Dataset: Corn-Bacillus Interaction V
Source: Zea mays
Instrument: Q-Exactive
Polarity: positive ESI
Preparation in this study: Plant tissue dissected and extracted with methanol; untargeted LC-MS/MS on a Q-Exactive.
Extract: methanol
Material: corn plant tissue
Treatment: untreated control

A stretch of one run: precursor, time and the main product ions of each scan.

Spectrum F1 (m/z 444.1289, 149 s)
328.0816 <100>
382.0924 <36>
343.0814 <30>
313.0702 <29>
329.0853 <23>
86.0602 <20>
341.0657 <12>
383.0959 <11>
444.1299 <8>
344.0850 <8>
314.0742 <7>
325.0708 <5>
328.0461 <4>
145.1014 <4>
337.0710 <4>
328.0282 <3>
324.1772 <3>

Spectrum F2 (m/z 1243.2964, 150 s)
633.1428 <100>
634.1464 <32>
331.0997 <17>
635.1652 <4>
287.0598 <4>
324.0287 <4>

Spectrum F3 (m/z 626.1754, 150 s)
301.0341 <100>
427.1025 <53>
313.0700 <39>
409.0925 <35>
303.0493 <34>
273.0393 <32>
428.1055 <30>
85.0285 <25>
314.0735 <20>
302.0376 <18>
445.1122 <17>
410.0956 <17>
381.0969 <16>
343.0821 <11>
339.0855 <10>
271.0596 <8>
446.1178 <8>
129.0561 <8>

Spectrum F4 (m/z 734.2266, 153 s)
230.1024 <100>
359.0083 <34>
377.0209 <31>
368.0141 <29>
303.0545 <28>
313.0753 <22>
85.0293 <22>
431.0370 <20>
588.1839 <14>
503.0581 <14>
231.1086 <14>
526.1456 <13>
341.0690 <9>
472.1316 <8>
329.0705 <7>
337.0754 <7>
327.0522 <6>
97.0290 <5>

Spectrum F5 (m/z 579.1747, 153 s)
417.1188 <100>
337.0700 <59>
381.0977 <58>
287.0542 <48>
313.0697 <43>
325.0700 <32>
548.1647 <29>
399.1151 <29>
418.1292 <26>
355.0863 <25>
303.0540 <19>
166.0522 <18>
343.0886 <18>
382.1034 <17>
299.0565 <12>
84.9605 <10>
393.1060 <10>
314.0761 <9>

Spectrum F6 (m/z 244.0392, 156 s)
198.0073 <100>
179.9969 <19>
216.0183 <16>
199.0110 <12>
197.0152 <7>
169.0877 <3>
227.1300 <3>
186.1506 <3>
167.1091 <3>

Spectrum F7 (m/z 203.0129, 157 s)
139.9822 <100>
150.0312 <47>
141.0259 <24>
84.9598 <21>
162.0094 <14>
116.9676 <13>
127.0299 <12>
163.0014 <10>
143.9982 <5>
118.0245 <4>
198.0094 <4>
102.9713 <4>
140.9837 <4>
86.0605 <3>

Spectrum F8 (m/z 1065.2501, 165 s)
471.0900 <100>
617.1476 <43>
472.0942 <23>
618.1498 <17>
453.0781 <12>
309.0354 <10>
381.0656 <5>
435.0776 <5>
471.0280 <4>
185.0439 <3>

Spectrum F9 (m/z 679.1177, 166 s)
403.0342 <100>
385.0231 <56>
487.0542 <38>
431.0291 <30>
401.0180 <27>
404.0380 <23>
413.0187 <20>
389.0192 <19>
469.0440 <18>
421.0459 <12>
386.0270 <12>
395.0072 <11>
299.0555 <10>
488.0608 <10>
419.0285 <9>
402.0289 <7>
367.0193 <7>
407.0357 <7>

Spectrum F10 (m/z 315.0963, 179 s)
217.0610 <100>
218.0641 <14>
177.0549 <9>
217.0322 <3>

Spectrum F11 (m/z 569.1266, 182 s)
184.0735 <100>
569.1260 <55>
467.0932 <23>
551.1158 <23>
466.0851 <19>
449.0856 <17>
320.0654 <17>
319.0633 <16>
347.0593 <15>
335.0576 <13>
552.1298 <11>
86.0973 <10>
448.0828 <6>
348.0635 <5>
285.0894 <4>
533.1087 <4>
479.1000 <4>
166.0513 <4>

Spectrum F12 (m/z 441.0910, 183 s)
161.0211 <100>
276.0475 <17>
441.0922 <14>
216.1235 <13>
162.0266 <9>
123.1181 <8>
85.0292 <7>
102.0919 <4>
354.3055 <4>
202.1101 <4>
105.0193 <4>
127.0399 <4>
83.0862 <3>
184.0755 <3>
159.0666 <3>
160.0386 <3>

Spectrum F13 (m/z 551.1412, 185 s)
303.0910 <100>
177.0546 <37>
85.0287 <32>
153.0184 <28>
195.0313 <25>
127.0406 <24>
303.0537 <23>
304.0945 <21>
109.0295 <17>
97.0293 <17>
184.0752 <9>
145.0300 <9>
447.3522 <8>
159.0301 <8>
147.0450 <7>
145.0505 <6>
171.0303 <6>
178.0603 <6>

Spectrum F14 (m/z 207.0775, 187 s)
166.0500 <100>
84.9599 <73>
143.9969 <38>
102.9703 <15>
125.9863 <14>
167.0534 <11>
120.9809 <6>
149.0598 <4>
162.0075 <4>

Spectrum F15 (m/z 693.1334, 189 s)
403.0338 <100>
385.0229 <51>
401.0181 <35>
404.0363 <24>
469.0437 <15>
421.0444 <15>
419.0290 <14>
386.0262 <11>
487.0564 <10>
441.0566 <7>
375.0447 <6>
402.0291 <6>
470.0556 <6>
367.0204 <5>
389.0233 <5>
459.0674 <5>
383.0136 <5>
313.0741 <4>

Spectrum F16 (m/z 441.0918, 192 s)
161.0211 <100>
102.0914 <16>
140.0698 <10>
123.1177 <5>
216.1259 <5>
232.9313 <4>
313.0740 <4>
276.0506 <4>
85.0292 <4>
133.0624 <4>
81.0710 <3>
284.1893 <3>
202.1084 <3>

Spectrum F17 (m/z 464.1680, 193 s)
303.0493 <100>
166.0500 <26>
139.0408 <14>
304.0592 <13>
138.0571 <12>
194.0478 <12>
85.0289 <8>
299.0582 <6>
351.2580 <4>
184.0759 <4>
140.0706 <4>
110.0719 <3>
156.0790 <3>
309.7440 <3>
222.0432 <3>

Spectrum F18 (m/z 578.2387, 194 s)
207.0652 <100>
431.1854 <74>
179.0484 <43>
194.0452 <43>
175.0390 <36>
503.2144 <34>
85.0292 <33>
225.1154 <31>
162.0243 <31>
449.2045 <30>
299.0592 <24>
207.1047 <23>
287.0605 <21>
271.1028 <21>
76.0224 <20>
300.0593 <16>
328.1601 <14>
395.0831 <13>

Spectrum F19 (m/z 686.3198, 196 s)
265.0857 <100>
503.2650 <59>
155.1180 <32>
548.2868 <31>
153.1044 <27>
521.2741 <25>
119.0495 <25>
504.2691 <22>
184.1446 <21>
493.2902 <20>
505.2862 <19>
84.0818 <19>
266.0932 <19>
448.2307 <17>
120.0585 <14>
549.3004 <11>
419.1992 <10>
239.1886 <6>

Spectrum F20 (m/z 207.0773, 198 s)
166.0500 <100>
84.9599 <80>
143.9969 <36>
102.9703 <17>
125.9863 <15>
167.0535 <11>
120.9809 <6>
162.0075 <4>
149.0599 <4>

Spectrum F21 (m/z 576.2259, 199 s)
429.1691 <100>
337.1212 <65>
397.1420 <35>
501.1900 <35>
369.1487 <35>
430.1712 <28>
314.0653 <23>
262.0938 <22>
319.1168 <22>
299.0537 <18>
263.0774 <17>
280.0998 <17>
502.2040 <14>
312.1312 <13>
395.0837 <13>
85.0293 <12>
338.1304 <12>
365.1249 <11>

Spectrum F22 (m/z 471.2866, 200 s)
402.2280 <100>
403.2314 <33>
89.0605 <16>
367.1979 <13>
147.1026 <5>
225.0944 <5>
242.0967 <5>
339.1997 <5>
349.1831 <5>
137.0244 <5>
471.2865 <4>
237.0928 <4>
314.7181 <4>
452.0714 <4>
205.0800 <3>
352.1181 <3>
163.0502 <3>
304.8526 <3>

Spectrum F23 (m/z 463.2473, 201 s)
303.0495 <100>
177.0332 <42>
377.0253 <36>
409.2242 <18>
313.0744 <17>
395.0837 <17>
395.0349 <16>
427.2344 <8>
95.0863 <8>
85.0292 <8>
81.0707 <7>
121.1026 <7>
359.0121 <6>
93.0707 <6>
109.1021 <6>
299.0587 <6>
127.0398 <5>
138.0568 <5>

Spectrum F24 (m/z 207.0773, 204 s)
166.0500 <100>
84.9598 <97>
143.9969 <41>
102.9703 <19>
125.9863 <16>
167.0535 <11>
120.9808 <7>
162.0076 <4>
149.0598 <4>

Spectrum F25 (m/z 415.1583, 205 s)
271.0473 <100>
227.0569 <36>
371.1678 <29>
299.0602 <15>
381.1037 <12>
399.1176 <12>
167.0342 <12>
355.0880 <11>
133.1029 <11>
313.0759 <11>
337.0770 <10>
272.0490 <7>
271.0169 <7>
140.0694 <6>
227.0328 <5>
353.0723 <5>
259.1111 <5>
185.0446 <5>

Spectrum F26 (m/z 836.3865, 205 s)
527.2789 <100>
528.2809 <40>
356.1886 <27>
458.2079 <24>
674.3298 <21>
656.3215 <14>
168.0868 <13>
275.2046 <13>
509.2767 <12>
675.3510 <12>
231.0468 <11>
270.1086 <10>
638.3235 <10>
264.1454 <9>
581.3020 <9>
599.3120 <9>
81.0708 <9>
424.2570 <8>

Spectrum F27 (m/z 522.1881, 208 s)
399.1190 <100>
400.1225 <28>
367.0930 <17>
295.1066 <12>
369.1084 <12>
339.0973 <11>
279.0762 <8>
368.0996 <8>
353.1123 <8>
293.0959 <5>
401.1324 <5>
296.1160 <5>
323.1077 <5>
399.0694 <4>
341.1187 <4>
267.1167 <4>
321.0899 <4>
325.1220 <3>

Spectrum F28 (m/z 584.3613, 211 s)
184.0734 <100>
104.1071 <16>
86.0974 <10>
185.0791 <3>

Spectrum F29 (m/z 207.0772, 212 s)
166.0499 <100>
84.9598 <83>
143.9968 <39>
102.9703 <16>
125.9862 <15>
167.0533 <11>
120.9808 <6>
149.0597 <4>
162.0074 <4>
194.0448 <4>

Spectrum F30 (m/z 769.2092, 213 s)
194.0448 <100>
299.0546 <60>
413.0866 <46>
368.0775 <41>
315.0546 <38>
329.0654 <32>
396.0728 <28>
327.0499 <24>
314.0653 <24>
395.0872 <19>
394.0924 <18>
430.1127 <14>
300.0638 <14>
313.0346 <13>
311.0552 <12>
339.0540 <12>
339.0916 <11>
367.0882 <10>

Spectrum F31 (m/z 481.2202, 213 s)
137.0598 <100>
277.1795 <93>
351.2168 <64>
295.1898 <28>
111.0452 <21>
249.1890 <20>
231.1776 <20>
278.1867 <19>
352.2267 <19>
203.1819 <12>
110.0724 <12>
135.1176 <8>
156.0787 <8>
81.0707 <7>
138.0644 <6>
147.1182 <6>
296.1962 <6>
179.1084 <5>

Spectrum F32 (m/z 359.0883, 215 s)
166.0500 <100>
194.0450 <19>
167.0534 <11>
138.0550 <7>
110.0604 <4>
221.0595 <3>

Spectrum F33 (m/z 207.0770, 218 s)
166.0500 <100>
84.9599 <97>
143.9969 <43>
102.9703 <19>
125.9863 <17>
167.0535 <11>
120.9809 <7>
149.0599 <5>
162.0076 <4>

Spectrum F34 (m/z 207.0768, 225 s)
166.0500 <100>
84.9598 <77>
143.9969 <31>
102.9703 <15>
125.9863 <14>
167.0535 <11>
120.9809 <5>
149.0598 <4>

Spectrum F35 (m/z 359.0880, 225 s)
166.0500 <100>
194.0449 <15>
167.0535 <11>
138.0550 <4>
110.0601 <4>
221.0559 <3>

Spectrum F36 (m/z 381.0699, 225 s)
216.0271 <100>
381.0685 <42>
358.9920 <22>
217.0331 <16>
80.9484 <10>
195.1391 <6>
336.2590 <5>
377.0004 <5>
188.0338 <5>
235.7375 <5>
114.9506 <5>
113.1534 <4>

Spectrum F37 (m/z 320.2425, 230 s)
193.1223 <100>
225.1523 <87>
161.0602 <36>
194.1285 <19>
302.1618 <18>
225.1292 <11>
257.1089 <10>
226.1549 <10>
147.1181 <9>
83.0862 <9>
301.1581 <9>
81.0343 <9>
175.1138 <9>
111.0814 <8>
147.0569 <8>
201.0574 <8>
175.0775 <8>
273.1622 <8>

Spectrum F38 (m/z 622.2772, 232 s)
622.2772 <100>
493.2345 <84>
349.1811 <28>
494.2375 <25>
278.0746 <20>
288.0583 <17>
287.0547 <17>
475.2234 <10>
221.0534 <9>
604.2693 <8>
350.1835 <8>
577.2662 <6>
279.0623 <5>
347.1715 <5>
203.0457 <5>
605.2744 <5>
251.0673 <5>
495.2459 <5>

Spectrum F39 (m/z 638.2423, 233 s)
638.2427 <100>
312.0496 <84>
349.1695 <30>
330.0608 <20>
294.0389 <19>
509.1996 <15>
383.1552 <15>
255.0332 <15>
331.1572 <15>
365.1533 <13>
268.0647 <12>
350.1780 <10>
222.0584 <9>
620.2393 <9>
211.0423 <8>
346.0435 <8>
313.0556 <8>
219.0327 <8>

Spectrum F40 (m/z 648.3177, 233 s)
501.2633 <100>
502.2666 <38>
162.0222 <27>
380.2249 <26>
179.0490 <25>
483.2520 <25>
371.1638 <24>
573.2854 <21>
231.0433 <19>
233.0590 <17>
76.0218 <17>
348.1999 <14>
337.1888 <12>
484.2660 <11>
398.2441 <11>
116.0180 <10>
291.2001 <9>
503.2061 <8>

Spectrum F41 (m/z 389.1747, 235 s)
149.0235 <100>
371.1639 <41>
240.1596 <18>
389.1742 <14>
325.1773 <11>
268.1360 <11>
254.1250 <10>
167.0363 <10>
372.1751 <10>
311.1475 <8>
293.1545 <7>
147.1190 <7>
178.1250 <6>
286.1502 <6>
208.1362 <6>
116.0169 <5>
81.0705 <4>
236.1132 <3>

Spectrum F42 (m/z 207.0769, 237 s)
166.0500 <100>
84.9599 <99>
143.9969 <40>
102.9703 <19>
125.9863 <17>
167.0534 <12>
120.9809 <7>
162.0075 <5>
149.0599 <4>

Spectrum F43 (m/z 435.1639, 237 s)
261.1463 <100>
149.0254 <18>
417.1555 <15>
262.1537 <11>
90.9776 <11>
377.1658 <9>
178.9968 <7>
192.2376 <5>
217.2783 <5>
181.0750 <5>
156.9078 <5>
166.0123 <5>
155.0723 <5>
89.0605 <4>
95.0803 <4>
158.9559 <4>
76.0537 <4>

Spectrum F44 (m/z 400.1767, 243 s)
400.1750 <100>
326.1424 <14>
129.0555 <9>
232.9303 <9>
284.1319 <8>
81.0704 <6>
111.0452 <5>
105.0707 <5>
206.9313 <5>
331.0478 <4>
272.0652 <4>
130.9568 <4>

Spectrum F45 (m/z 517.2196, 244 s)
405.2245 <100>
517.2155 <24>
406.2268 <22>
201.1298 <7>
299.0653 <7>
349.2040 <6>
305.1073 <5>
137.0612 <5>
405.1748 <5>
184.0749 <4>
143.0870 <4>
159.1200 <4>
80.9483 <4>
117.0706 <4>
112.0747 <3>
423.2409 <3>
134.8928 <3>

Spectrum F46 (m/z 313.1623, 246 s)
209.1149 <100>
210.1216 <13>
248.9003 <12>
236.1652 <8>
194.1543 <8>
266.9103 <7>
192.9108 <6>
84.9607 <5>
152.1453 <4>
189.1162 <4>
220.9095 <4>
178.0522 <4>
240.1030 <4>
295.1562 <3>
232.9322 <3>

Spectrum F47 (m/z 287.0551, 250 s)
287.0546 <100>
90.9767 <19>
123.1169 <7>
220.9348 <7>
240.9098 <5>
165.1159 <3>
83.0500 <3>
124.0882 <2>
222.9038 <2>
153.0196 <1>
84.9605 <1>
242.9091 <1>
81.0706 <1>
165.0197 <1>
121.0295 <1>
226.2189 <1>
93.0707 <1>

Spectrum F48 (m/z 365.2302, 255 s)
365.2299 <100>
304.1523 <7>
162.1299 <5>
305.1584 <4>
293.2159 <3>
325.1002 <3>
90.9775 <3>
297.1063 <3>
163.1323 <1>
307.2757 <1>
343.1136 <1>
285.1371 <1>
97.1018 <1>
163.1133 <1>
133.0661 <1>
126.0533 <1>
125.0973 <1>
119.0868 <1>

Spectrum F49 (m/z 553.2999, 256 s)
553.2989 <100>
277.2217 <22>
383.2857 <21>
351.2581 <16>
83.0864 <7>
184.0756 <7>
85.1018 <6>
165.1291 <6>
81.0707 <5>
147.1199 <4>

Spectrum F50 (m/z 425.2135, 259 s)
425.2134 <100>
407.2119 <38>
232.9311 <27>
338.3102 <22>
90.9775 <20>
408.2802 <18>
220.9361 <9>
288.9237 <8>
179.1045 <8>
250.9416 <7>
408.2115 <6>
214.9224 <6>
80.9486 <5>
207.2516 <5>
81.0706 <5>
229.9702 <5>
265.1159 <5>
205.1702 <4>

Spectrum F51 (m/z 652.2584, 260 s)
652.2583 <100>
312.0496 <94>
328.1074 <33>
523.2264 <30>
330.0668 <28>
219.0323 <24>
268.0636 <22>
379.1668 <11>
577.2354 <11>
286.0746 <10>
255.0314 <9>
191.0182 <9>
363.1880 <9>
201.0205 <8>
343.4161 <7>
211.0417 <7>
346.0425 <7>
464.1707 <7>

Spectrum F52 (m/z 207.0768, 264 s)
84.9598 <100>
166.0500 <87>
143.9969 <43>
102.9702 <20>
125.9862 <18>
167.0535 <10>
120.9808 <8>
149.0599 <5>
162.0074 <5>

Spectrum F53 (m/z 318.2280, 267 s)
256.2628 <100>
286.1483 <56>
80.9487 <51>
300.2926 <22>
88.0764 <15>
95.0864 <12>
134.0613 <11>
288.1588 <11>
84.9600 <11>
173.9871 <10>
80.9444 <10>

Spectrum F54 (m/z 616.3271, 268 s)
469.2732 <100>
470.2763 <35>
170.0999 <35>
272.1186 <26>
277.2158 <10>
541.2940 <10>
366.2462 <9>
273.1252 <8>
231.0434 <7>
471.2740 <7>
384.2570 <5>
81.0701 <4>
95.0856 <4>
216.0565 <4>
542.2974 <4>
340.2314 <4>
171.1051 <3>
165.1276 <3>

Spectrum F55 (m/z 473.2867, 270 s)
347.2200 <100>
148.9976 <51>
348.2234 <22>
81.0708 <5>
121.0657 <3>

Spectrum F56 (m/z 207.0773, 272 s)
84.9599 <100>
166.0500 <95>
143.9969 <41>
102.9703 <20>
125.9863 <18>
167.0535 <10>
120.9809 <7>
149.0600 <4>
162.0076 <4>

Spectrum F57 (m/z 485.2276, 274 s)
373.2353 <100>
374.2396 <31>
485.2284 <27>
134.9820 <19>
469.2426 <12>
90.9776 <10>
81.0705 <5>
391.2510 <4>
317.2116 <4>
350.8975 <4>
179.1452 <3>
79.0549 <3>
99.0809 <3>
85.0292 <3>
160.1355 <3>

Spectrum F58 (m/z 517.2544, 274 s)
405.2617 <100>
406.2651 <29>
517.2538 <27>
134.9818 <8>
349.2350 <7>
423.2778 <4>
81.0708 <4>
407.2741 <4>
405.2104 <3>

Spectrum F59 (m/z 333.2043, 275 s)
287.1204 <100>
293.1401 <93>
90.9773 <32>
315.1998 <30>
171.1200 <28>
95.0861 <26>
119.0869 <26>
107.0863 <23>

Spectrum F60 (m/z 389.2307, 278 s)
149.0235 <100>
389.2303 <65>
167.0342 <12>
349.1693 <8>
193.1252 <7>
367.1483 <6>
385.1613 <5>
166.0526 <4>
269.1089 <4>

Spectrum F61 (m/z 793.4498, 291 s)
437.1937 <100>
438.1971 <29>
379.2458 <15>
439.1998 <3>
380.2493 <3>

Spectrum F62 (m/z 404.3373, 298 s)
337.1741 <100>
81.0708 <20>
338.1852 <16>
213.1142 <14>
107.0862 <8>
349.1712 <7>
93.0709 <7>
363.2191 <7>
387.3423 <6>
95.0864 <6>
149.1345 <5>
83.0864 <5>
184.0749 <5>
145.1026 <5>
121.1026 <5>
345.1198 <5>
185.0823 <4>
109.1018 <4>

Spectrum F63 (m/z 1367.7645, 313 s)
471.2481 <100>
134.9817 <64>
337.2733 <26>
472.2514 <21>
359.2558 <8>
338.2767 <5>
81.0700 <5>
95.0855 <5>

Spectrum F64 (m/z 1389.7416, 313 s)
493.2300 <100>
494.2333 <22>
156.9638 <20>
461.2038 <12>
124.9375 <5>

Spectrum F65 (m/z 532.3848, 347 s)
213.0759 <100>
269.1382 <24>
195.0654 <17>
214.0793 <13>
167.0704 <12>
149.0599 <10>
185.0811 <8>
139.0754 <7>
121.0649 <6>
177.0547 <6>
123.0805 <5>
270.1415 <5>
343.2125 <4>
211.0602 <4>
169.0862 <3>
193.0498 <3>
145.0497 <3>
287.1480 <3>

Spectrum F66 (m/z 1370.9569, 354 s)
495.2658 <100>
663.4540 <83>
551.3286 <64>
607.3912 <59>
439.2032 <39>
664.4575 <38>
496.2692 <36>
552.3323 <27>
608.3948 <25>
383.1415 <15>
440.2068 <10>
708.5121 <9>
665.4614 <6>
575.5052 <5>
497.2711 <5>
573.4855 <5>
327.0778 <5>
553.3361 <4>

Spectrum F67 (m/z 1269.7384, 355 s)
607.2917 <100>
608.2948 <38>
547.2703 <21>
548.2733 <7>
609.2975 <4>
461.2322 <3>

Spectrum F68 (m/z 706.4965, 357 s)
495.2659 <100>
439.2033 <54>
551.3284 <46>
607.3912 <38>
383.1409 <28>
496.2691 <26>
663.4536 <26>
608.3948 <14>
552.3315 <13>
440.2068 <13>
327.0777 <11>
664.4574 <9>
576.5063 <6>
384.1441 <5>
577.5098 <4>
95.0855 <3>
497.2710 <3>

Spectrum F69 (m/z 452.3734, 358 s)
413.2664 <100>
301.1399 <15>
228.1232 <11>
210.1128 <9>
136.1121 <7>
182.1201 <5>
189.0183 <4>
413.2163 <4>
89.0607 <4>
164.1095 <4>
168.1043 <3>
171.0075 <3>

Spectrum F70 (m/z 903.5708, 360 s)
567.2156 <100>
627.2371 <66>
625.2670 <63>
538.2580 <57>
607.2535 <54>
537.2485 <44>
606.2424 <43>
565.2427 <38>
546.2244 <36>
903.5723 <36>
503.2447 <35>
575.2707 <32>
547.2512 <24>
608.2677 <24>
547.2769 <23>
624.2815 <23>
626.2596 <21>
521.2638 <21>

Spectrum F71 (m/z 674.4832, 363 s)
239.0914 <100>
257.1019 <59>
193.0860 <40>
221.0811 <38>
313.1640 <23>
240.0945 <12>
195.1015 <9>
211.0960 <9>
369.2262 <9>
258.1063 <8>
175.0751 <8>
165.0933 <7>
545.4616 <6>
447.3462 <6>
263.0924 <6>
217.0864 <6>
81.0699 <5>
194.0923 <5>

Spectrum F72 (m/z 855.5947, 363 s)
378.1915 <100>
314.1748 <45>
360.1806 <36>
332.1853 <34>
379.1956 <25>
342.1706 <19>
296.1636 <19>
434.2526 <15>
452.2642 <13>
286.1790 <12>
315.1819 <11>
420.2016 <10>
268.1695 <10>
361.1865 <9>
396.2036 <8>
494.2849 <6>
324.1651 <6>
287.1683 <6>

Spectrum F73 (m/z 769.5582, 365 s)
352.1758 <100>
334.1647 <89>
288.1590 <36>
408.2382 <29>
306.1693 <25>
270.1486 <24>
353.1791 <23>
316.1540 <22>
335.1684 <19>
242.1540 <18>
260.1644 <16>
243.1369 <10>
409.2420 <7>
298.1432 <6>
289.1670 <5>
390.2271 <5>
261.1453 <5>
317.1572 <4>

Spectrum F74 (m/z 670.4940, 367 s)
250.1437 <100>
208.1334 <52>
210.0763 <45>
294.1331 <42>
251.1470 <31>
182.0813 <28>
610.4687 <24>
312.1441 <23>
164.0708 <20>
396.2748 <17>
306.2064 <16>
284.1494 <16>
424.2698 <16>
456.2959 <15>
209.1366 <15>
266.1389 <14>
228.0872 <14>
295.1379 <14>
